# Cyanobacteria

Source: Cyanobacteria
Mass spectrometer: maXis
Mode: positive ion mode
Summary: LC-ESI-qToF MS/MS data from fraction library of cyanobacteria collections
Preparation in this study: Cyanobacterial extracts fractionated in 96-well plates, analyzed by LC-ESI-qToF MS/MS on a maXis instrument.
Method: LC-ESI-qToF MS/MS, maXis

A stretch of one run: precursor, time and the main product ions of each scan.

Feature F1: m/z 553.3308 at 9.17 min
158.963/202, 249.108/994, 250.106/148, 260.212/185, 268.855/171, 268.969/145, 286.229/145, 287.193/157, 329.076/999, 434.246/148, 441.199/219, 483.379/256, 485.352/168, 487.329/199, 519.393/299, 520.389/373, 521.398/179, 536.404/165, 549.090/165, 551.351/698, 551.627/151, 551.823/279

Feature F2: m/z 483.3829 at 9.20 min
105.070/66, 107.085/59, 127.148/52, 139.149/54, 151.081/62, 152.078/52, 235.250/65, 251.176/58, 253.173/53, 335.248/53, 411.233/58, 415.310/52, 434.314/57, 437.254/163, 438.254/83, 441.293/80, 441.331/161, 467.354/78, 480.563/53, 481.262/412, 481.341/99, 483.379/999

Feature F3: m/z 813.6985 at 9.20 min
168.149/92, 191.106/76, 198.056/74, 229.122/81, 349.202/70, 353.301/999, 354.308/320, 355.316/79, 401.307/101, 411.328/132, 414.317/73, 418.207/78, 445.364/71, 483.382/425, 484.380/93, 485.359/310, 486.357/154, 509.891/81, 525.177/76, 534.346/71, 630.541/71, 712.387/76

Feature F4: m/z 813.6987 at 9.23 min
200.979/87, 226.950/145, 305.170/94, 353.303/999, 354.312/208, 364.211/100, 415.229/89, 475.955/96, 481.309/87, 483.378/608, 484.387/91, 485.358/718, 486.365/227, 497.734/96, 499.374/93, 519.434/91, 585.272/89, 607.424/85, 654.417/89, 703.619/106, 811.477/119, 811.527/87

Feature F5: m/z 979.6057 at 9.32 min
145.045/103, 158.966/115, 226.951/237, 305.218/109, 314.288/138, 354.907/132, 364.298/107, 412.117/111, 442.903/119, 454.336/107, 473.250/172, 475.287/113, 487.273/111, 510.336/103, 567.388/103, 573.396/117, 603.408/174, 617.426/103, 659.367/128, 840.800/126, 915.804/101, 979.594/999

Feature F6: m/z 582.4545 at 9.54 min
137.131/84, 162.087/89, 199.143/104, 272.115/80, 295.169/86, 324.382/86, 344.216/222, 345.231/80, 346.274/221, 367.335/92, 379.919/108, 398.219/89, 426.306/80, 515.405/86, 538.303/104, 544.438/80, 552.440/150, 579.193/94, 579.350/262, 579.405/80, 580.392/113, 582.452/999

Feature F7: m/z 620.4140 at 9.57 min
132.986/361, 158.968/319, 239.184/331, 269.201/271, 307.114/295, 317.211/289, 341.194/325, 341.219/301, 444.343/277, 446.320/265, 457.223/283, 483.881/283, 491.237/271, 519.382/271, 521.343/379, 544.775/289, 585.857/289, 616.888/313, 617.356/427, 617.429/999, 617.926/469, 618.427/981

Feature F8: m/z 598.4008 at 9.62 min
133.063/90, 169.159/90, 183.210/160, 206.117/96, 227.087/105, 238.121/92, 289.129/109, 309.988/94, 344.222/94, 422.330/127, 456.029/92, 457.318/92, 463.290/129, 473.310/92, 474.302/94, 517.390/92, 536.371/94, 558.375/158, 587.922/94, 595.380/367, 596.395/228, 598.398/999

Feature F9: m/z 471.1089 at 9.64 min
116.055/49, 172.116/234, 232.126/18, 265.253/18, 265.964/31, 270.021/21, 280.116/18, 286.035/36, 289.088/20, 347.115/22, 397.174/20, 407.204/17, 410.398/19, 427.132/20, 455.382/26, 467.533/27, 468.544/64, 469.209/18, 469.287/81, 469.361/36, 469.540/43, 471.105/999

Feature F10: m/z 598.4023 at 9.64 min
220.941/285, 226.953/734, 248.136/319, 320.680/299, 369.348/340, 429.653/381, 461.271/299, 527.423/326, 532.310/374, 555.375/306, 557.371/333, 558.390/313, 562.356/333, 567.376/292, 576.333/299, 587.411/299, 588.438/326, 595.259/326, 595.383/999, 596.380/611, 596.423/714, 596.828/313

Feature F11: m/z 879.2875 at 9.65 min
140.143/51, 172.117/181, 226.952/70, 257.069/50, 268.029/54, 268.073/49, 441.032/62, 456.283/59, 471.104/999, 472.110/219, 473.103/547, 474.107/123, 475.099/81, 606.203/53, 676.878/61, 709.468/79, 743.642/49, 749.230/51, 820.533/50, 875.516/72, 876.557/65, 877.568/80

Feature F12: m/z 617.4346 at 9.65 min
126.127/95, 128.952/103, 149.131/108, 217.104/160, 229.164/112, 259.166/99, 275.122/99, 309.187/103, 310.315/99, 329.239/89, 341.117/89, 366.344/93, 431.246/91, 438.891/99, 521.222/93, 553.366/89, 579.754/93, 585.344/101, 585.381/101, 598.482/112, 615.353/91, 617.432/999
